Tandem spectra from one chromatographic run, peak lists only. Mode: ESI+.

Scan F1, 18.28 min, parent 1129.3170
149.0449, 0.21
167.0552, 0.36
221.0844, 0.42
225.0427, 0.50
239.0946, 0.72
299.0616, 0.96
300.0619, 0.24
301.0584, 0.37
355.0701, 1.00
356.0702, 0.55
357.0691, 0.37
359.0280, 0.73
361.0258, 0.26
429.0900, 0.39

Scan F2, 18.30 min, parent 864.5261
373.2721, 0.08
415.1611, 0.07
477.2880, 0.13
611.3940, 0.07
616.3250, 0.07
743.5300, 1.00
748.2040, 0.07
785.2081, 0.09
819.8970, 0.07
829.4901, 0.30
830.3240, 0.10
840.9531, 0.10
847.5491, 0.93
848.0980, 0.09

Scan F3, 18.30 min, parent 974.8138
362.9651, 0.08
430.8390, 0.23
498.9741, 0.11
566.8840, 0.34
634.9020, 0.25
702.1320, 0.07
702.8910, 1.00
703.8140, 0.10
770.8391, 0.74
838.8101, 0.86
872.9481, 0.08
906.2841, 0.16
906.7860, 0.35
957.8320, 0.13

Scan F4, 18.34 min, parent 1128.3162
167.0552, 0.37
221.0841, 0.23
225.0427, 0.36
239.0948, 0.67
281.0511, 0.24
299.0618, 1.00
300.0628, 0.24
355.0701, 0.95
356.0707, 0.48
359.0285, 0.87
360.0288, 0.25
415.0366, 0.27
429.0882, 0.38
430.0892, 0.26

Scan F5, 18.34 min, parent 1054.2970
149.0449, 0.09
167.0551, 0.16
221.0833, 0.13
225.0426, 0.19
239.0945, 0.43
281.0515, 0.15
285.0099, 0.10
299.0616, 0.70
341.0189, 0.11
344.9766, 0.07
355.0697, 1.00
359.0283, 0.51
415.0366, 0.19
429.0885, 0.17

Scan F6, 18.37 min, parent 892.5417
355.1390, 0.11
373.2780, 0.17
417.1390, 0.08
491.2620, 0.06
498.2231, 0.05
556.7210, 0.10
756.6910, 0.08
771.4850, 0.14
840.2281, 0.06
857.6871, 0.05
874.3511, 0.10
874.8281, 0.09
875.5570, 1.00
876.3860, 0.06

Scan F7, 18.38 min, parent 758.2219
94.1244, 0.11
114.9665, 0.13
190.1456, 0.21
221.1534, 0.20
239.0953, 0.25
255.2926, 0.20
281.0504, 0.31
299.0615, 1.00
324.8807, 0.21
355.0699, 0.36
359.0279, 0.95
429.0884, 0.32

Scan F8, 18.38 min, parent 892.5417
99.1166, 0.38
105.0697, 0.90
225.1271, 1.00
254.1124, 0.68
271.6960, 0.62
302.3663, 0.72
408.9875, 0.74
453.1972, 0.70
672.9905, 0.69
853.7125, 0.87

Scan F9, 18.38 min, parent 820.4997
373.2711, 0.05
491.3030, 0.05
505.0320, 0.06
595.4150, 0.18
616.7460, 0.13
635.3871, 0.10
655.4420, 0.06
684.7861, 0.12
699.4510, 0.84
744.2191, 0.05
752.8981, 0.09
785.4471, 0.23
803.4771, 1.00
804.0180, 0.08

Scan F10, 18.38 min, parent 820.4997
89.0594, 0.47
91.9749, 0.28
105.0697, 1.00
119.1331, 0.34
133.0855, 0.91
136.1732, 0.39
149.8636, 0.50
246.9324, 0.55
329.1901, 0.67
432.7150, 0.54
595.3472, 0.71
640.1974, 0.55
660.6799, 0.58
679.2795, 0.61

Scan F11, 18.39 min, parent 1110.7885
430.9700, 0.18
498.9270, 0.09
566.8901, 0.32
634.7880, 0.29
635.1280, 0.09
702.8591, 0.81
770.8870, 0.84
771.2950, 0.09
838.7900, 0.96
872.1760, 0.10
906.8931, 1.00
907.3790, 0.10
974.8270, 0.41
1042.8810, 0.18

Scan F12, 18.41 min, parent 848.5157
267.1780, 0.06
373.2730, 0.13
595.4110, 0.05
639.5521, 0.06
712.1130, 0.07
727.4740, 0.28
728.4530, 0.05
741.1970, 0.05
787.6670, 0.05
803.4130, 0.04
830.2950, 0.05
830.8021, 0.06
831.4990, 1.00
832.0610, 0.12

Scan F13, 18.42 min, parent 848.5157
89.0595, 0.51
105.0697, 1.00
133.0856, 0.98
151.8641, 0.46
225.1270, 0.60
303.2369, 0.55
374.9990, 0.55
424.0478, 0.60
628.5686, 0.60
628.6364, 0.57

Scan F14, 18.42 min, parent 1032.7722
421.0060, 0.16
488.8141, 0.21
556.8130, 0.20
624.8571, 0.21
692.9470, 0.79
760.8391, 0.61
814.4770, 0.10
828.8520, 1.00
862.7950, 0.25
896.9000, 0.93
897.5350, 0.12
964.7111, 0.20
979.9220, 0.13
1014.9551, 0.12

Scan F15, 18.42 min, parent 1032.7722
157.9900, 0.28
158.9643, 0.32
170.0235, 0.26
226.9517, 0.50
241.9793, 0.33
261.1218, 0.32
352.8971, 0.61
420.8839, 1.00
509.5371, 0.36
671.8005, 0.37
695.7304, 0.38
764.5825, 0.42
787.0671, 0.39
789.0896, 0.42

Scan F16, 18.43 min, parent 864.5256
329.2990, 0.12
477.3530, 0.19
479.5140, 0.05
507.2831, 0.06
548.3200, 0.05
639.2911, 0.16
699.4220, 0.08
743.4810, 0.73
744.4891, 0.06
745.0280, 0.04
804.0300, 0.04
829.4970, 0.28
846.9490, 0.04
847.5650, 1.00

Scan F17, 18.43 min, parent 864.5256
105.0694, 0.73
133.0855, 0.68
221.2399, 0.73
283.2667, 0.73
302.2342, 1.00
332.1721, 0.82
375.8073, 0.73
377.1469, 0.88
460.4572, 0.76
474.4496, 0.72
540.2422, 0.92
555.4504, 0.74
572.2149, 0.79
762.2051, 0.81

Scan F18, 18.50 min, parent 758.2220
158.9932, 0.14
167.0556, 0.13
224.7895, 0.14
239.0953, 0.15
281.0507, 0.29
299.0619, 1.00
346.0323, 0.16
352.2597, 0.15
355.0696, 0.32
359.0284, 0.34
373.3124, 0.16
415.0363, 0.34
429.0881, 0.16
752.8932, 0.17

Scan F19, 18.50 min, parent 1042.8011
363.0150, 0.06
430.7160, 0.10
431.0300, 0.08
499.0250, 0.09
566.8350, 0.31
634.8521, 0.24
702.8350, 0.67
770.8311, 1.00
838.9200, 0.56
906.8550, 0.49
907.3181, 0.07
974.6591, 0.10
974.9660, 0.09
997.1371, 0.08

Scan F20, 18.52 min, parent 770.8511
226.9921, 0.03
362.9500, 0.18
430.9480, 0.59
497.3130, 0.02
498.1821, 0.04
498.9231, 0.65
566.4850, 0.03
566.9480, 0.66
634.9240, 1.00
635.9030, 0.03
702.8640, 0.69
703.7730, 0.03
727.1520, 0.02
753.6500, 0.10

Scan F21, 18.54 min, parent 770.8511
113.1366, 0.02
158.9641, 0.07
226.9516, 1.00
234.1461, 0.03
294.9396, 0.11
305.9011, 0.03
362.9272, 0.24
375.4200, 0.03
430.9145, 0.07
730.7551, 0.04

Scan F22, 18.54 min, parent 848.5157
89.0594, 0.45
105.0695, 0.53
133.0859, 1.00
224.7993, 0.48
310.0096, 0.46
315.9723, 0.50
491.4234, 0.45
650.5434, 0.58

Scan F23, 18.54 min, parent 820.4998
329.2431, 0.07
477.2730, 0.12
548.9861, 0.08
558.7840, 0.07
595.3250, 0.08
684.0460, 0.08
684.8100, 0.13
699.4551, 0.71
752.8760, 0.12
785.6400, 0.19
802.7770, 0.06
803.2341, 0.10
803.5491, 1.00
804.6271, 0.07

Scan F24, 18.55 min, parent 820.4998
89.0594, 0.84
105.0698, 0.85
133.0860, 1.00
153.8465, 0.76
160.0713, 0.72
212.1754, 0.70
216.9217, 0.87
233.2566, 0.85
284.1053, 0.99
319.1451, 0.81
388.6505, 0.76
407.7749, 0.99
579.4764, 0.93
820.5027, 0.83

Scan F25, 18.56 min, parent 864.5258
329.1020, 0.08
461.0630, 0.04
521.2640, 0.06
567.0140, 0.06
598.4471, 0.05
609.6500, 0.04
639.4700, 0.05
743.5140, 0.55
743.9940, 0.04
744.3430, 0.05
759.3430, 0.05
829.6370, 0.28
846.9531, 0.07
847.6310, 1.00

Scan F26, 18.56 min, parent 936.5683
353.0940, 0.12
357.2890, 0.09
460.8400, 0.10
637.5100, 0.11
663.8370, 0.20
702.8470, 0.13
800.4810, 0.19
800.9741, 0.15
868.5830, 0.15
875.4980, 0.11
892.3020, 0.11
892.7400, 0.13
919.6790, 1.00
920.4980, 0.11

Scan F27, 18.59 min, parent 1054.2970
167.0555, 0.20
221.0841, 0.27
225.0428, 0.44
239.0948, 0.73
240.0951, 0.15
299.0617, 0.87
300.0629, 0.33
355.0702, 1.00
356.0708, 0.54
359.0287, 0.79
360.0277, 0.19
415.0367, 0.26
416.0389, 0.24
418.9934, 0.14

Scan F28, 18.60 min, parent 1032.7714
430.7890, 0.13
624.8330, 0.27
692.8140, 0.77
760.7791, 1.00
770.9390, 0.10
828.9080, 0.73
829.7290, 0.11
896.7510, 0.51
897.1440, 0.34
930.7560, 0.09
964.8190, 0.22
1002.0420, 0.11
1009.9490, 0.20
1015.8970, 0.13

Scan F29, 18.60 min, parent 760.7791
98.2080, 0.05
216.8550, 0.35
226.9391, 1.00
294.9940, 0.13

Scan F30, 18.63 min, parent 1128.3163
167.0552, 0.37
221.0846, 0.36
225.0428, 0.52
239.0949, 0.91
240.0945, 0.19
299.0617, 0.80
300.0625, 0.27
355.0701, 1.00
356.0709, 0.45
359.0287, 0.83
360.0289, 0.35
415.0366, 0.21
429.0892, 0.37
430.0889, 0.20

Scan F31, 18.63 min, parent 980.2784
149.0450, 0.14
167.0559, 0.15
225.0429, 0.31
239.0949, 0.44
281.0505, 0.16
299.0616, 1.00
341.0171, 0.16
355.0697, 0.70
359.0283, 0.64
367.0999, 0.13
414.7871, 0.13
415.0372, 0.23
429.0880, 0.34
938.2728, 0.14

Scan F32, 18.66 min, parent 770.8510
226.9400, 0.07
362.9240, 0.18
430.9181, 0.47
498.9040, 0.53
499.7281, 0.03
566.9250, 0.54
634.8541, 1.00
635.7160, 0.04
702.8431, 0.43
703.2610, 0.04
735.4860, 0.03
753.2040, 0.03
753.7010, 0.03
754.0170, 0.02

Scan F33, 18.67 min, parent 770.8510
103.9542, 0.03
115.9508, 0.02
143.8782, 0.03
158.9642, 0.14
166.1972, 0.03
170.8850, 0.04
226.9515, 1.00
294.9382, 0.10
362.9263, 0.35
430.9142, 0.14
490.8747, 0.04
558.3846, 0.04
580.5651, 0.04
707.5602, 0.04

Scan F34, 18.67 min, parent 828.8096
362.7540, 0.05
420.9630, 0.25
488.7930, 0.11
499.0830, 0.04
556.7891, 0.30
557.1541, 0.05
566.8860, 0.07
624.8120, 0.53
625.3531, 0.04
692.8320, 1.00
760.8210, 0.55
761.1750, 0.10
805.9421, 0.06
811.6030, 0.05

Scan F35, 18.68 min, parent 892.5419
317.7040, 0.06
355.0320, 0.09
373.2150, 0.15
549.3080, 0.05
593.4100, 0.07
681.4590, 0.05
743.7870, 0.07
756.7111, 0.05
771.4970, 0.09
846.6700, 0.09
874.8990, 0.15
875.5521, 1.00
876.2061, 0.08
876.5580, 0.05

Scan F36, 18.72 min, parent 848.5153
373.2910, 0.20
417.1220, 0.04
575.9000, 0.04
711.9070, 0.05
713.0591, 0.06
727.1511, 0.05
727.5020, 0.32
779.9261, 0.12
787.5350, 0.05
803.0560, 0.04
805.3121, 0.04
813.6041, 0.04
830.7120, 0.06
831.5770, 1.00

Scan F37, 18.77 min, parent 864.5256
309.0511, 0.07
329.0410, 0.09
373.3081, 0.07
477.2750, 0.17
591.8050, 0.06
592.9670, 0.07
639.6600, 0.09
743.4520, 0.62
744.0031, 0.08
803.5010, 0.06
829.5660, 0.30
832.4630, 0.05
837.3860, 0.05
847.5950, 1.00

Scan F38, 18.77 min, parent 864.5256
105.0697, 0.85
133.0855, 1.00
173.9781, 0.47
192.2464, 0.53
194.1344, 0.46
242.2484, 0.49
309.0396, 0.48
312.2019, 0.48
371.7985, 0.49
373.1116, 0.51
376.0343, 0.48
612.1277, 0.55
629.5417, 0.52
666.7748, 0.57

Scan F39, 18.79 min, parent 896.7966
114.8486, 0.19
117.1296, 0.16
172.9799, 0.16
192.8978, 0.20
216.9221, 0.35
222.8348, 0.18
226.9512, 1.00
245.2617, 0.21
294.9570, 0.25
352.8975, 0.64
362.9258, 0.27
420.8844, 0.34
443.0639, 0.22
845.8317, 0.22

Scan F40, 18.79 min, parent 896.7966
362.7910, 0.07
420.9160, 0.15
488.8120, 0.19
556.7780, 0.28
566.8130, 0.05
624.8490, 0.66
634.8430, 0.07
692.7800, 1.00
760.2671, 0.06
760.8110, 0.94
761.2280, 0.09
761.6940, 0.06
828.7690, 0.49
879.7081, 0.05

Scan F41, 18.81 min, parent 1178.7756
430.8641, 0.11
566.9270, 0.09
634.8750, 0.20
702.8621, 0.42
770.8851, 0.79
838.7670, 0.66
906.8201, 1.00
940.6951, 0.30
973.8950, 0.10
974.8530, 0.85
986.9350, 0.09
1008.7250, 0.12
1042.8220, 0.77
1110.8290, 0.12

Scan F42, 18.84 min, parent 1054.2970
149.0445, 0.16
167.0549, 0.24
221.0839, 0.22
225.0425, 0.31
239.0945, 0.42
299.0613, 0.75
300.0620, 0.18
355.0695, 1.00
356.0702, 0.40
359.0286, 0.49
360.0276, 0.18
415.0380, 0.18
416.0369, 0.14
429.0881, 0.24

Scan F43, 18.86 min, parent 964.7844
362.9861, 0.07
420.9211, 0.09
488.9220, 0.12
556.7321, 0.17
557.0421, 0.13
624.7890, 0.41
692.8290, 1.00
760.8080, 0.81
762.0131, 0.07
828.9240, 0.78
829.7181, 0.09
862.8350, 0.06
863.1900, 0.10
896.7911, 0.40

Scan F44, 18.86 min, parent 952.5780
329.1631, 0.24
373.2120, 0.18
477.2370, 0.30
699.2711, 0.17
831.4800, 0.94
850.7571, 0.17
875.0580, 0.14
878.6980, 0.12
884.8320, 0.14
906.7631, 0.13
913.1661, 0.17
917.4951, 0.13
918.1071, 0.18
935.5441, 1.00

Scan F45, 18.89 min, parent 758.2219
156.9259, 0.21
172.1861, 0.19
221.0857, 0.22
267.9085, 0.20
281.0512, 0.41
299.0612, 1.00
313.8681, 0.24
324.0805, 0.21
358.4347, 0.21
359.0286, 0.78
415.0376, 0.43
489.4755, 0.27
632.2524, 0.26
676.5005, 0.25

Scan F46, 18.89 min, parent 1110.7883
362.8080, 0.05
430.8400, 0.12
566.9380, 0.24
634.9220, 0.19
702.4810, 0.07
702.8701, 0.37
770.5521, 0.07
770.8930, 1.00
838.8950, 0.86
906.1570, 0.12
906.8230, 0.55
974.7850, 0.42
1042.7950, 0.13
1093.1870, 0.09

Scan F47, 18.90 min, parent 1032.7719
556.7930, 0.10
624.6530, 0.15
625.0200, 0.15
634.8390, 0.06
692.8350, 0.50
744.6091, 0.07
760.8670, 1.00
828.8120, 0.57
896.8330, 0.44
930.0881, 0.06
930.6980, 0.07
964.7730, 0.12
1003.3760, 0.06
1009.3460, 0.08

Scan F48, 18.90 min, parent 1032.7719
136.8730, 0.37
144.8890, 0.41
180.1356, 0.42
184.8452, 0.43
186.9581, 0.49
276.9787, 0.58
297.1075, 0.56
352.8975, 0.77
365.1542, 0.47
375.8786, 0.54
420.8848, 1.00
423.9245, 0.61
821.8040, 0.60
855.5049, 0.62

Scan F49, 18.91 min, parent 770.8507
226.8430, 0.05
294.8950, 0.05
362.9580, 0.23
430.8810, 0.55
497.5200, 0.03
498.9080, 0.62
499.8310, 0.03
566.9020, 0.73
634.8480, 1.00
635.5020, 0.05
702.9050, 0.74
703.4630, 0.03
752.8060, 0.05
753.7081, 0.04

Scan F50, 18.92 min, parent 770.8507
90.9765, 0.03
158.9639, 0.10
173.9149, 0.03
223.0493, 0.03
226.9516, 1.00
294.9392, 0.12
336.3336, 0.03
355.9188, 0.03
362.9271, 0.28
430.9142, 0.14
501.8552, 0.03
641.3297, 0.03
650.4390, 0.03

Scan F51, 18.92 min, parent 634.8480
90.9060, 0.11
158.6930, 0.03
159.0420, 0.35
159.5360, 0.04
226.8920, 1.00

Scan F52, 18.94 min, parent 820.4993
329.3230, 0.13
477.1640, 0.11
595.3280, 0.19
616.8160, 0.08
684.8511, 0.29
699.4800, 0.81
700.3201, 0.06
742.4930, 0.05
752.8250, 0.32
785.4460, 0.13
785.9410, 0.06
801.8930, 0.07
802.9380, 0.09
803.5440, 1.00

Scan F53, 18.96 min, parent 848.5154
373.1071, 0.11
445.1870, 0.04
551.2861, 0.05
611.2510, 0.03
637.3580, 0.04
639.7960, 0.04
699.5171, 0.04
725.2961, 0.04
727.4850, 0.31
779.8280, 0.04
802.1050, 0.05
813.3740, 0.05
813.8270, 0.03
831.6160, 1.00

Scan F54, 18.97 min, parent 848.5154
89.0596, 0.79
105.0698, 0.94
116.1495, 0.49
121.0646, 0.63
133.0853, 0.83
148.8208, 0.57
223.1404, 0.69
225.1275, 1.00
382.4322, 0.78
400.0851, 0.83
485.4686, 0.97
504.0125, 0.80
546.3926, 0.95
822.4661, 0.99

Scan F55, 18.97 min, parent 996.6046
521.2780, 0.14
582.9310, 0.13
697.2660, 0.13
702.3470, 0.17
724.5330, 0.15
792.8070, 0.14
826.8210, 0.13
860.7770, 0.35
875.5940, 0.36
894.4871, 0.42
939.5670, 0.16
973.1330, 0.15
978.9310, 0.56
979.6070, 1.00

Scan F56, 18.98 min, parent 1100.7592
123.9362, 0.38
420.8849, 1.00
430.9125, 0.72
488.8711, 0.80
546.6644, 0.52
595.5239, 0.64
937.1210, 0.64

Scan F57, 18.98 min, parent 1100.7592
420.7840, 0.10
566.9490, 0.07
624.6281, 0.09
624.9990, 0.14
692.7350, 0.57
760.8220, 1.00
828.7480, 0.99
896.7590, 0.84
954.7130, 0.10
964.8220, 0.54
990.2730, 0.10
998.7170, 0.16
1032.7970, 0.19
1083.1770, 0.10

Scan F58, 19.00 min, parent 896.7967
420.8580, 0.19
430.7920, 0.05
488.7891, 0.16
556.7810, 0.14
557.1810, 0.04
624.8120, 0.40
692.8561, 0.60
760.7781, 1.00
784.0181, 0.04
827.6860, 0.04
828.8921, 0.36
836.7850, 0.04
879.5941, 0.14
880.0800, 0.05

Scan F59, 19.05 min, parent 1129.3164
149.0449, 0.22
221.0848, 0.37
225.0428, 0.43
239.0950, 0.61
299.0618, 0.95
300.0624, 0.22
301.0594, 0.18
355.0699, 1.00
356.0703, 0.40
357.0679, 0.28
359.0282, 0.71
360.0296, 0.32
415.0362, 0.25
429.0875, 0.32

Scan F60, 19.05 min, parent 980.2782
167.0551, 0.29
221.0836, 0.23
225.0429, 0.37
239.0949, 0.38
281.0509, 0.24
299.0613, 1.00
300.0627, 0.32
331.9220, 0.23
355.0693, 0.64
356.0693, 0.23
359.0281, 0.73
360.0285, 0.48
416.0356, 0.31
430.0882, 0.24

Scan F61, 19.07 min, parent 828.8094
352.8690, 0.05
420.9001, 0.20
430.8950, 0.09
488.9861, 0.12
556.9470, 0.32
566.7920, 0.06
624.8490, 0.55
692.0880, 0.06
692.4230, 0.04
692.8431, 1.00
702.8980, 0.04
760.8270, 0.37
761.3370, 0.09
811.6970, 0.04

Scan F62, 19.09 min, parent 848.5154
89.0594, 0.33
100.9639, 0.36
105.0697, 0.62
126.8963, 0.36
133.0857, 1.00
138.9938, 0.43
177.1118, 0.78
221.2044, 0.54
225.1267, 0.80
229.7933, 0.50
307.3018, 0.56
334.7152, 0.46

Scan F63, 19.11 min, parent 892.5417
373.0710, 0.12
397.7501, 0.09
417.2891, 0.08
441.2600, 0.06
463.2440, 0.08
503.2870, 0.07
555.8460, 0.10
756.5940, 0.08
771.5430, 0.20
824.6901, 0.08
857.0260, 0.08
874.9611, 0.13
875.5810, 1.00
876.3640, 0.08

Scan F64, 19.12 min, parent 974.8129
362.9470, 0.11
430.8541, 0.31
498.8990, 0.13
566.8781, 0.35
634.8400, 0.60
702.8790, 1.00
703.7160, 0.06
770.8571, 0.83
821.4570, 0.07
838.8411, 0.96
906.2870, 0.07
906.8301, 0.43
907.4520, 0.05
958.3390, 0.09

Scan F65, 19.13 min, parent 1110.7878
127.1371, 0.17
129.9062, 0.13
135.8656, 0.15
136.1147, 0.14
155.8089, 0.20
222.2533, 0.21
224.1086, 0.18
226.9515, 0.86
331.2577, 0.19
362.9271, 0.84
425.9335, 0.20
430.9148, 1.00
1026.5481, 0.27

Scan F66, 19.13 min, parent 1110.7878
430.8190, 0.09
498.6911, 0.10
566.8970, 0.25
634.8680, 0.25
702.8470, 0.54
770.8760, 1.00
838.8700, 0.87
906.8751, 0.66
940.7791, 0.09
974.8541, 0.54
1008.8360, 0.10
1042.2421, 0.11
1042.6150, 0.08
1042.9320, 0.13

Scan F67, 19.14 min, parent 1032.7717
498.7250, 0.07
556.8860, 0.19
624.8030, 0.37
634.9220, 0.04
692.8840, 0.46
760.8260, 0.86
828.7920, 1.00
863.1570, 0.08
896.8171, 0.52
950.0720, 0.05
964.3210, 0.05
964.8030, 0.33
998.6300, 0.06
1015.8870, 0.05

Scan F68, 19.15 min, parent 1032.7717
103.9033, 0.24
123.0613, 0.27
226.9519, 0.77
285.9742, 0.47
329.1513, 0.40
352.8979, 1.00
362.9265, 0.52
420.8853, 0.82
430.9134, 0.45
598.5432, 0.44
830.0870, 0.50

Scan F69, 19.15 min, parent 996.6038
124.1402, 0.55
128.1243, 0.54
135.8571, 0.64
208.0684, 0.75
225.8088, 0.73
306.1720, 0.80
306.8689, 0.89
375.4001, 0.94
388.1257, 0.99
540.0012, 0.89
652.9866, 0.93
656.2607, 1.00
755.5942, 0.87
880.1236, 0.94

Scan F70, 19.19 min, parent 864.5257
309.1711, 0.04
373.2760, 0.04
477.3061, 0.09
551.4640, 0.07
639.2131, 0.10
743.1210, 0.05
743.4321, 0.67
743.7490, 0.08
744.3721, 0.07
795.2590, 0.05
829.5771, 0.13
846.9481, 0.06
847.5320, 1.00
852.8960, 0.07

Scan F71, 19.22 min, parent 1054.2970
149.0448, 0.13
167.0554, 0.19
221.0843, 0.22
225.0426, 0.17
239.0946, 0.45
281.0510, 0.16
285.0098, 0.13
299.0616, 0.63
355.0699, 1.00
359.0284, 0.56
415.0371, 0.27
418.9955, 0.12
429.0889, 0.25
930.7365, 0.08

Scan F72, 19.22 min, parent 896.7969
421.0131, 0.09
488.9720, 0.17
556.8430, 0.34
624.8201, 0.43
634.7780, 0.05
692.8150, 0.62
693.5860, 0.05
760.8160, 1.00
761.3440, 0.07
762.1000, 0.05
828.2891, 0.08
828.8041, 0.56
847.8410, 0.06
879.7820, 0.10

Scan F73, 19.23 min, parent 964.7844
352.7100, 0.09
430.7820, 0.11
556.7260, 0.16
624.8220, 0.52
657.4330, 0.08
692.7950, 1.00
760.7250, 0.64
761.0460, 0.54
828.0571, 0.08
828.8960, 0.95
830.0010, 0.09
896.7760, 0.38
930.5831, 0.08
947.6031, 0.14

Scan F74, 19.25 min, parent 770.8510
227.0200, 0.06
294.8640, 0.02
362.9250, 0.22
430.9060, 0.48
431.7231, 0.03
498.8830, 0.57
566.8701, 0.51
567.4670, 0.03
633.6290, 0.03
634.1810, 0.02
634.8920, 1.00
702.9010, 0.66
703.9561, 0.04
753.5070, 0.04

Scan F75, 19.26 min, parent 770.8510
112.0686, 0.02
158.9640, 0.10
226.9515, 1.00
279.0292, 0.03
283.0420, 0.03
294.9395, 0.12
362.9268, 0.37
430.9152, 0.10
432.1925, 0.04
497.4253, 0.04
512.2971, 0.04

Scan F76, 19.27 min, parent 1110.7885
430.8290, 0.14
566.8340, 0.14
634.8370, 0.32
702.8981, 0.52
770.8480, 0.61
771.2661, 0.07
838.8150, 1.00
839.5660, 0.07
889.9620, 0.07
906.8800, 0.67
974.7401, 0.70
1008.7530, 0.09
1042.6600, 0.10
1087.4900, 0.07

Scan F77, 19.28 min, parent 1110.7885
125.1006, 0.15
144.1427, 0.15
185.1412, 0.18
226.9516, 0.72
250.1510, 0.20
362.9260, 0.82
430.9138, 1.00
474.1646, 0.23
498.9040, 0.39
577.1926, 0.22
653.6758, 0.23

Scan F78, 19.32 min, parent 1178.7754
430.8650, 0.10
566.8070, 0.09
634.7371, 0.28
702.8181, 0.52
770.9200, 0.58
838.8740, 0.69
872.7740, 0.09
906.8030, 1.00
907.5771, 0.10
940.7371, 0.14
974.8250, 0.92
1008.8511, 0.14
1042.8760, 0.43
1110.7540, 0.16

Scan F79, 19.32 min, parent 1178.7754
122.9552, 0.14
142.1388, 0.18
160.8318, 0.19
226.9513, 0.42
319.6621, 0.21
347.4232, 0.20
362.9261, 0.76
430.9134, 1.00
446.9618, 0.22
477.1230, 0.18
498.9002, 0.43
1080.1202, 0.23

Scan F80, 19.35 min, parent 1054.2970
149.0450, 0.08
167.0552, 0.21
221.0843, 0.24
225.0428, 0.16
239.0949, 0.40
281.0509, 0.16
285.0099, 0.11
299.0617, 0.74
355.0699, 1.00
359.0284, 0.50
386.3800, 0.08
415.0372, 0.21
418.9950, 0.08
429.0893, 0.20

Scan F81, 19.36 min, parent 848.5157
311.1131, 0.05
353.0640, 0.06
373.2190, 0.16
441.1851, 0.04
577.3670, 0.04
593.4290, 0.06
611.4220, 0.04
727.3701, 0.31
727.7690, 0.05
771.7401, 0.05
780.7530, 0.04
813.6481, 0.05
831.0090, 0.07
831.5790, 1.00

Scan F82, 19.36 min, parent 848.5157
89.0593, 0.44
99.0905, 0.34
103.8526, 0.33
105.0697, 0.61
133.0858, 1.00
178.9379, 0.58
207.9511, 0.58
239.9032, 0.66
314.9860, 0.69
388.7787, 0.62
399.8439, 0.74
574.1017, 0.69

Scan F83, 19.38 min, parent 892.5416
355.1090, 0.05
373.2310, 0.11
417.4610, 0.04
489.3250, 0.06
663.6240, 0.04
681.4370, 0.05
756.7730, 0.05
770.3820, 0.04
771.4771, 0.11
824.7920, 0.08
831.4691, 0.06
857.6141, 0.06
874.7581, 0.08
875.5870, 1.00

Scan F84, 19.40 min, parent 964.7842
420.9510, 0.09
488.9790, 0.10
556.8980, 0.22
566.8250, 0.05
624.8330, 0.40
692.8281, 1.00
703.0400, 0.05
760.8181, 0.88
761.8370, 0.07
828.8000, 0.70
829.7791, 0.07
896.7670, 0.44
920.9010, 0.05
947.6820, 0.11

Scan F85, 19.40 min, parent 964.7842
106.1236, 0.20
188.1802, 0.34
226.9509, 0.72
309.1036, 0.32
352.8982, 0.62
362.9266, 0.64
420.8841, 1.00
488.8748, 0.43
644.6700, 0.42
670.8821, 0.40
707.4062, 0.42

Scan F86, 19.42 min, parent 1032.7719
226.9514, 0.91
352.8980, 0.98
420.8860, 1.00
522.6141, 0.60
581.2331, 0.57
636.6819, 0.61
636.7432, 0.52

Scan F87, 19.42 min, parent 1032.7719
488.7940, 0.10
624.8040, 0.24
634.8591, 0.18
692.8810, 0.45
693.4190, 0.08
760.7551, 1.00
828.8770, 0.94
896.8110, 0.58
964.2010, 0.13
964.7610, 0.24
997.7260, 0.07
998.7230, 0.07
1015.9061, 0.10
1024.6370, 0.06

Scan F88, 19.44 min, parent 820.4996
373.0620, 0.07
477.1650, 0.07
507.3941, 0.06
593.5350, 0.05
595.3361, 0.23
595.6560, 0.06
616.9280, 0.06
684.8390, 0.13
699.3881, 0.74
752.7520, 0.16
785.4391, 0.26
786.6900, 0.07
803.5140, 1.00
803.9650, 0.12

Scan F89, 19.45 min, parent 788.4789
353.1740, 0.10
429.2070, 0.17
430.9400, 0.14
447.7020, 0.10
498.8640, 0.12
515.9190, 0.23
566.6641, 0.09
583.9220, 0.18
584.8910, 0.14
651.8480, 0.18
652.3690, 0.11
652.7640, 0.16
719.8590, 0.18
771.5220, 1.00

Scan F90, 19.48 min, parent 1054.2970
149.0444, 0.12
167.0551, 0.17
221.0842, 0.27
225.0427, 0.35
239.0943, 0.56
281.0501, 0.19
285.0084, 0.11
299.0615, 0.69
344.9763, 0.12
355.0697, 1.00
359.0281, 0.59
415.0358, 0.20
418.9953, 0.13
429.0885, 0.26

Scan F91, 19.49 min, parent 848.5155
89.0594, 0.60
105.0698, 0.47
109.0281, 0.27
133.0859, 1.00
141.1564, 0.29
142.9424, 0.30
150.1248, 0.40
177.1117, 0.47
178.8372, 0.37
261.0598, 0.43
283.1920, 0.39
452.4903, 0.52
634.2668, 0.49
758.1090, 0.48

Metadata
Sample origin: Komagataella phaffii
Acquired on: Orbitrap ID-X
Run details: material: yeast cells; method: reverse phase, positive mode, MSn (MS3) on Orbitrap ID-X
Study: Komagataella phaffii lipids RP IDX
Keywords: yeast, RP, lipids
MassIVE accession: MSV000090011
